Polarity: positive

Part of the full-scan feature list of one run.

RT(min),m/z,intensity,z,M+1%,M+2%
1.16,195.965,5.2e3,-,-,-
1.16,175.046,4.3e3,-,-,-
1.16,241.979,3.8e3,-,-,-
1.17,218.148,1.1e4,-,-,-
1.17,112.006,4.8e3,-,-,-
1.17,218.974,4.7e3,-,-,-
1.17,220.166,3.3e3,-,-,-
1.17,257.979,6.4e3,-,-,-
1.17,195.961,5.1e3,-,-,-
1.18,158.961,7.1e3,-,-,-
1.18,144.999,3.7e3,-,-,-
1.18,279.092,6.1e3,1,32,-
1.18,220.023,5.7e3,-,-,-
1.18,276.143,5.0e3,-,-,-
1.19,236.995,4.1e3,-,-,-
1.20,171.993,2.7e3,-,-,-
1.20,302.927,2.5e3,-,-,-
1.20,272.933,4.7e3,-,-,-
1.22,232.927,6.0e3,-,-,-
1.22,255.945,7.6e3,-,-,-
1.23,255.010,3.8e3,-,-,-
1.23,249.918,2.5e3,-,-,-
1.23,216.086,3.0e3,-,-,-
1.24,220.166,3.6e3,-,-,-
1.24,269.103,2.4e3,-,-,-
1.24,146.975,3.6e3,-,-,-
1.25,274.965,3.5e3,-,-,-
1.25,101.950,3.4e3,-,-,-
1.25,167.549,3.3e3,-,-,-
1.25,136.061,8.6e3,-,-,-
1.25,290.087,5.0e3,-,-,-
1.25,153.064,4.1e3,-,-,-
1.25,185.559,3.2e3,-,-,-
1.26,220.023,6.2e3,-,-,-
1.26,236.999,4.4e3,-,-,-
1.26,289.927,3.6e3,-,-,-
1.27,279.910,3.5e3,-,-,-
1.27,241.976,3.2e3,-,-,-
1.28,185.114,5.7e3,-,-,-
1.28,145.001,3.8e3,-,-,-
1.28,348.069,3.4e3,-,-,-
1.28,257.975,6.4e3,-,-,-
1.28,271.916,2.5e3,-,-,-
1.29,255.942,8.0e3,-,-,-
1.29,307.907,3.8e3,-,-,-
1.29,357.076,3.3e3,-,-,-
1.30,218.974,4.7e3,-,-,-
1.30,274.961,3.5e3,-,-,-
1.32,279.096,5.8e3,-,-,-
1.32,195.965,5.3e3,-,-,-
1.32,230.889,2.5e3,-,-,-
1.33,274.965,3.3e3,-,-,-
1.33,308.954,2.6e3,-,-,-
1.33,220.023,6.3e3,-,-,-
1.34,167.547,3.0e3,-,-,-
1.34,255.006,3.2e3,-,-,-
1.37,185.023,6.1e3,-,-,-
1.37,236.999,3.9e3,-,-,-
1.38,137.970,3.1e3,-,-,-
1.39,220.166,3.8e3,-,-,-
1.39,301.074,3.2e3,1,23,-
1.39,265.650,2.5e3,-,-,-
1.40,279.092,5.6e3,-,-,-
1.40,218.977,4.2e3,-,-,-
1.41,257.975,6.1e3,-,-,-
1.42,279.910,3.5e3,1,30,-
1.42,289.922,2.8e3,-,-,-
1.43,279.089,5.6e3,1,23,-
1.44,231.904,4.7e3,-,-,-
1.45,218.974,3.8e3,-,-,-
1.46,306.080,1.3e4,-,-,-
1.46,308.045,9.2e3,-,-,-
1.46,322.052,4.1e3,-,-,-
1.46,284.099,7.1e3,-,-,-
1.46,154.019,3.9e3,-,-,-
1.46,374.240,2.7e3,-,-,-
1.46,135.029,2.5e3,-,-,-
1.47,412.076,4.3e3,-,-,-
1.47,429.066,3.9e3,-,-,-
1.47,574.161,3.5e3,1,27,-
1.47,220.999,1.5e4,-,-,-
1.47,159.027,1.4e4,-,-,-
1.47,371.048,7.3e3,1,21,-
1.47,269.089,4.5e3,1,14,-
1.47,237.989,3.7e3,-,-,-
1.47,145.004,3.3e3,-,-,-
1.47,154.023,3.2e3,-,-,-
1.47,339.066,2.8e3,-,-,-
1.47,482.997,2.6e3,1,29,-
1.48,119.034,6.4e3,-,-,-
1.48,193.003,4.5e3,-,-,-
1.48,370.029,3.5e3,-,-,-
1.48,337.063,2.7e3,1,32,-
1.48,354.047,3.0e3,-,-,-
1.48,388.038,3.0e3,1,21,-
1.49,309.043,6.6e3,-,-,-
1.49,307.911,3.1e3,-,-,-
1.52,188.919,1.4e4,-,-,-
1.52,350.833,1.2e4,-,-,-
1.52,231.907,1.1e4,-,-,-
1.52,100.110,9.9e3,-,-,-
1.52,368.844,7.1e3,-,-,-
1.52,216.948,4.3e3,-,-,-
1.52,229.144,4.2e3,-,-,-
1.52,317.052,3.4e3,-,-,-
1.52,168.024,3.3e3,-,-,-
1.52,132.902,3.0e3,-,-,-
1.53,182.984,4.7e3,-,-,-
1.53,325.916,3.2e3,-,-,-
1.53,255.943,8.4e3,-,-,-
1.53,195.960,5.1e3,-,-,-
1.53,307.905,3.7e3,-,-,-
1.56,218.974,4.7e3,-,-,-
1.56,145.002,3.8e3,-,-,-
1.58,257.979,5.9e3,-,-,-
1.59,137.970,3.1e3,-,-,-
1.60,130.015,3.8e3,-,-,-
1.60,249.918,2.7e3,-,-,-
1.61,261.898,3.0e3,-,-,-
1.61,266.882,2.5e3,-,-,-
1.61,271.916,2.7e3,-,-,-
1.66,307.905,3.4e3,-,-,-
1.66,216.086,3.1e3,-,-,-
1.68,215.092,7.3e3,-,-,-
1.68,289.927,3.4e3,-,-,-
1.69,241.983,3.2e3,-,-,-
1.69,255.003,3.1e3,-,-,-
1.70,220.166,3.7e3,-,-,-
1.70,236.995,3.7e3,-,-,-
1.71,171.991,2.5e3,-,-,-
1.71,218.151,1.2e4,1,16,-
1.71,220.023,7.5e3,-,-,-
1.71,218.974,4.2e3,-,-,-
1.71,145.000,3.8e3,-,-,-
1.71,185.560,3.3e3,-,-,-
1.71,308.954,2.9e3,-,-,-
1.71,147.989,2.8e3,-,-,-
1.71,204.047,2.7e3,-,-,-
1.71,108.536,2.5e3,-,-,-
1.72,79.018,7.4e3,-,-,-
1.72,204.043,2.5e3,-,-,-
1.72,272.936,5.0e3,-,-,-
1.72,274.965,3.8e3,-,-,-
1.72,130.016,3.7e3,-,-,-
1.73,203.034,9.3e3,-,-,-
1.73,162.006,4.6e3,-,-,-
1.73,241.979,3.5e3,-,-,-
1.74,187.056,5.7e3,-,-,-
1.74,216.086,2.7e3,-,-,-
1.74,146.029,2.6e3,-,-,-
1.75,88.023,3.4e3,-,-,-
1.75,118.122,9.6e3,-,-,-
1.75,255.945,7.8e3,-,-,-
1.76,273.954,1.5e4,-,-,-
1.76,257.975,7.1e3,-,-,-
1.76,262.163,3.1e3,-,-,-
1.76,261.898,2.5e3,-,-,-
1.77,218.977,3.9e3,-,-,-
1.77,293.073,3.8e3,1,16,-
1.77,160.986,1.5e4,-,-,-
1.77,185.559,3.5e3,-,-,-
1.77,171.995,2.5e3,-,-,-
1.78,134.116,1.3e4,-,-,-
1.78,357.077,3.2e3,-,-,-
1.79,290.944,8.5e3,-,-,-
1.79,216.086,2.9e3,-,-,-
1.79,216.089,2.8e3,-,-,-
1.79,431.137,2.6e3,-,-,-
1.80,274.965,3.5e3,-,-,-
1.80,453.123,2.6e3,-,-,-
1.80,218.151,9.1e3,-,-,-
1.81,255.942,8.3e3,-,-,-
1.81,195.960,4.0e3,-,-,-
1.81,255.006,3.2e3,-,-,-
1.81,285.667,2.4e3,-,-,-
1.81,249.918,2.5e3,-,-,-
1.82,316.691,2.5e3,2,38,-
1.82,417.204,4.2e3,-,-,-
1.82,174.051,2.9e3,-,-,-
1.82,104.009,2.5e3,-,-,-
1.83,273.951,1.1e4,-,-,-
1.83,146.060,3.1e3,-,-,-
1.83,192.066,4.9e3,-,-,-
1.83,246.206,4.6e3,-,-,-
1.83,241.979,3.4e3,-,-,-
1.83,209.090,2.8e3,-,-,-
1.83,301.077,2.6e3,-,-,-
1.84,126.990,4.4e3,-,-,-
1.84,145.003,3.5e3,-,-,-
1.84,137.970,2.8e3,-,-,-
1.85,323.181,7.7e3,2,33,-
1.85,272.933,5.2e3,-,-,-
1.86,167.013,9.6e3,-,-,-
1.86,351.164,7.2e3,-,-,-
1.87,330.059,4.0e3,-,-,-
1.87,668.036,2.4e3,-,-,-
1.87,405.510,2.4e3,2,65,-
1.87,327.061,1.5e4,-,-,-
1.87,136.062,1.3e4,-,-,-
1.87,653.109,1.0e4,-,-,-
1.87,255.945,7.3e3,-,-,-
1.87,413.200,6.6e3,-,-,-
1.87,630.081,6.4e3,1,20,-
1.87,388.014,5.6e3,2,37,-
1.87,338.049,5.5e3,-,-,-
1.87,397.014,4.3e3,2,33,-
1.87,263.354,4.2e3,-,-,-
1.87,358.213,4.1e3,-,-,-
1.87,355.540,4.0e3,-,-,-
1.87,478.105,3.7e3,-,-,-
1.87,327.558,3.7e3,-,-,-
1.87,334.518,3.5e3,-,-,-
1.87,347.044,3.3e3,-,-,-
1.87,691.060,3.1e3,-,-,-
1.87,358.540,3.0e3,-,-,-
1.87,269.354,2.9e3,-,-,-
1.87,268.103,2.8e3,-,-,-
1.88,153.042,9.1e3,-,-,-
1.88,413.204,6.4e3,-,-,-
1.88,555.999,5.7e3,-,-,-
1.88,124.086,4.6e3,-,-,-
1.88,669.104,1.3e4,1,21,-
1.88,153.039,9.9e3,-,-,-
1.88,556.007,5.8e3,-,-,-
1.88,335.058,5.3e3,2,33,-
1.88,550.118,4.4e3,-,-,-
1.88,518.054,4.3e3,-,-,-
1.88,307.061,4.2e3,-,-,-
1.88,363.035,3.7e3,-,-,-
1.88,294.538,2.6e3,-,-,-
1.89,707.051,2.8e3,-,-,-
1.89,263.071,7.5e3,-,-,-
1.89,479.579,5.0e3,-,-,-
1.89,498.553,3.6e3,2,44,-
1.89,738.378,2.9e3,-,-,-
1.90,188.066,8.2e3,-,-,-
1.90,263.068,8.1e3,-,-,-
1.90,210.051,4.0e3,-,-,-
1.90,91.054,1.4e4,1,9,-
1.90,267.029,1.2e4,-,-,-
1.90,119.072,1.1e4,-,-,-
1.90,93.069,1.0e4,1,12,-
1.90,333.990,8.7e3,-,-,-
1.90,279.092,8.1e3,-,-,-
1.90,346.531,5.0e3,-,-,-
1.90,453.064,4.5e3,-,-,-
1.90,572.136,4.4e3,-,-,-
1.90,391.091,4.0e3,-,-,-
1.90,272.021,3.8e3,-,-,-
1.90,117.057,3.8e3,-,-,-
1.90,120.870,3.6e3,-,-,-
1.90,352.000,3.3e3,-,-,-
1.90,692.046,2.9e3,-,-,-
1.91,204.036,7.8e3,-,-,-
1.91,77.038,7.8e3,-,-,-
1.91,302.004,7.5e3,-,-,-
1.91,246.206,3.2e3,-,-,-
1.91,355.532,3.1e3,-,-,-
1.91,107.049,3.0e3,-,-,-
1.91,234.062,5.2e3,-,-,-
1.91,510.557,2.9e3,2,38,-
1.92,306.051,7.9e3,-,-,-
1.92,491.584,4.9e3,2,44,-
1.92,573.145,4.7e3,-,-,-
1.92,314.047,3.3e3,-,-,-
1.93,462.104,5.1e3,-,-,-
1.93,476.038,2.9e3,-,-,-
1.94,367.147,1.4e4,1,17,-
1.94,336.067,5.6e3,-,-,-
1.94,218.974,4.0e3,-,-,-
1.94,443.769,3.1e3,2,64,-
1.94,454.764,3.1e3,2,59,-
1.94,274.961,2.5e3,-,-,-
1.94,116.052,2.8e3,-,-,-
1.95,593.299,1.1e4,1,26,-
1.95,459.597,3.7e3,-,-,-
1.95,384.185,2.7e3,-,-,-
1.96,364.706,9.7e3,1,15,-
1.96,386.688,8.5e3,2,31,-
1.96,129.978,4.3e3,-,-,-
1.96,262.083,2.8e3,-,-,-
1.97,263.593,6.7e3,-,-,-
1.97,306.541,1.2e4,2,26,-
1.97,250.093,1.2e4,-,-,-
1.97,552.738,3.4e3,2,48,-
1.98,590.120,5.7e3,-,-,-
1.98,315.548,4.9e3,-,-,-
1.98,471.070,3.5e3,-,-,-
1.98,509.222,1.5e4,2,45,-
1.98,487.241,7.7e3,2,52,-
1.98,465.705,4.8e3,-,-,-
1.98,452.095,4.6e3,2,32,-
1.98,460.090,3.9e3,2,51,-
1.98,350.702,3.7e3,-,-,-
1.98,479.064,3.1e3,2,42,-
1.98,408.718,2.5e3,-,-,-
1.98,443.721,2.5e3,-,-,-
1.98,314.536,2.4e3,-,-,-
1.99,487.236,7.2e3,2,56,-
1.99,520.213,5.9e3,2,42,-
1.99,408.222,4.4e3,-,-,-
1.99,220.023,3.9e3,-,-,-
1.99,506.216,2.5e3,-,-,-
1.99,220.026,3.8e3,-,-,-
2.00,147.035,3.2e3,-,-,-
2.00,471.237,2.5e3,-,-,-
2.01,364.873,1.2e4,3,56,-
2.02,188.919,1.5e4,-,-,-
2.02,416.213,9.3e3,-,-,-
2.02,100.110,8.7e3,-,-,-
2.02,318.871,8.2e3,-,-,-
2.02,77.037,8.1e3,-,-,-
2.02,558.283,6.9e3,-,-,-
2.02,280.095,6.6e3,-,-,-
2.02,229.143,4.0e3,-,-,-
2.02,345.207,3.4e3,-,-,-
2.02,317.052,2.8e3,-,-,-
2.02,423.131,2.6e3,-,-,-
2.02,146.029,2.6e3,-,-,-
2.02,122.094,2.6e3,-,-,-
2.02,236.070,8.3e3,-,-,-
2.02,185.022,7.8e3,-,-,-
2.02,173.928,3.7e3,-,-,-
2.02,398.209,3.7e3,-,-,-
2.02,307.908,3.1e3,-,-,-
2.03,255.942,1.1e4,-,-,-
2.03,329.675,6.6e3,2,36,-
2.03,315.678,6.1e3,-,-,-
2.03,154.989,6.1e3,-,-,-
2.03,414.192,2.4e3,-,-,-
2.04,427.222,1.5e4,2,41,-
2.04,348.100,3.8e3,-,-,-
2.05,324.677,7.2e3,2,32,-
2.05,255.006,3.1e3,-,-,-
2.05,438.741,3.3e3,-,-,-
2.06,311.123,3.8e3,-,-,-
2.06,330.929,3.4e3,-,-,-
2.06,145.004,3.0e3,-,-,-
2.06,335.685,2.6e3,-,-,-
2.07,446.904,5.7e3,3,66,-
2.07,218.974,4.5e3,-,-,-
2.07,335.430,3.6e3,-,-,-
2.07,358.697,2.7e3,-,-,-
2.07,282.903,2.4e3,-,-,-
2.08,218.148,6.7e3,-,-,-
2.08,360.199,3.0e3,-,-,-
2.08,395.902,2.7e3,-,-,-
2.09,405.158,9.9e3,1,24,-
2.09,361.167,5.0e3,-,-,-
2.09,340.073,3.6e3,-,-,-
2.09,438.721,2.8e3,-,-,-
2.10,375.875,8.5e3,-,-,-
2.10,272.933,6.6e3,-,-,-
2.10,376.204,4.2e3,3,42,-
2.10,236.995,3.9e3,-,-,-
2.10,255.942,1.1e4,-,-,-
2.10,320.856,3.6e3,3,59,-
2.11,220.117,1.5e4,-,-,-
2.11,219.111,3.6e3,-,-,-
2.11,195.963,3.2e3,-,-,-
2.11,145.003,2.8e3,-,-,-
2.11,117.038,2.6e3,-,-,-
2.11,195.122,7.4e3,-,-,-
2.11,233.077,6.2e3,-,-,-
2.11,201.129,2.7e3,-,-,-
2.12,282.903,2.5e3,-,-,-
2.12,449.202,2.9e3,-,-,-
2.13,377.689,1.4e4,2,46,-
2.13,255.945,1.1e4,-,-,-
2.13,396.662,4.3e3,-,-,-
2.13,339.068,3.0e3,-,-,-
2.14,327.160,1.6e4,2,33,-
2.14,413.702,5.0e3,2,50,-
2.14,252.071,4.4e3,-,-,-
2.14,346.133,4.2e3,-,-,-
2.14,653.315,3.2e3,-,-,-
2.14,278.024,2.5e3,-,-,-
2.15,409.172,2.7e3,-,-,-
2.15,406.200,8.7e3,-,-,-
2.15,347.849,8.4e3,3,49,-
2.15,154.988,5.9e3,-,-,-
2.15,521.270,4.6e3,-,-,-
2.15,456.242,3.7e3,1,34,-
2.15,406.707,3.1e3,-,-,-
2.16,247.128,7.0e3,-,-,-
2.16,112.005,3.2e3,-,-,-
2.16,271.785,2.7e3,-,-,-
2.16,307.904,2.6e3,-,-,-
2.17,506.256,4.1e3,-,-,-
2.17,255.010,3.2e3,-,-,-
2.17,431.535,3.0e3,-,-,-
2.17,297.088,2.9e3,-,-,-
2.17,236.070,6.5e3,-,-,-
2.17,506.458,5.6e3,-,-,-
2.17,506.661,4.0e3,-,-,-
2.17,157.082,2.8e3,-,-,-
2.18,422.219,2.8e3,-,-,-
2.18,506.859,2.6e3,-,-,-
2.18,390.535,2.5e3,-,-,-
2.19,218.148,7.1e3,-,-,-
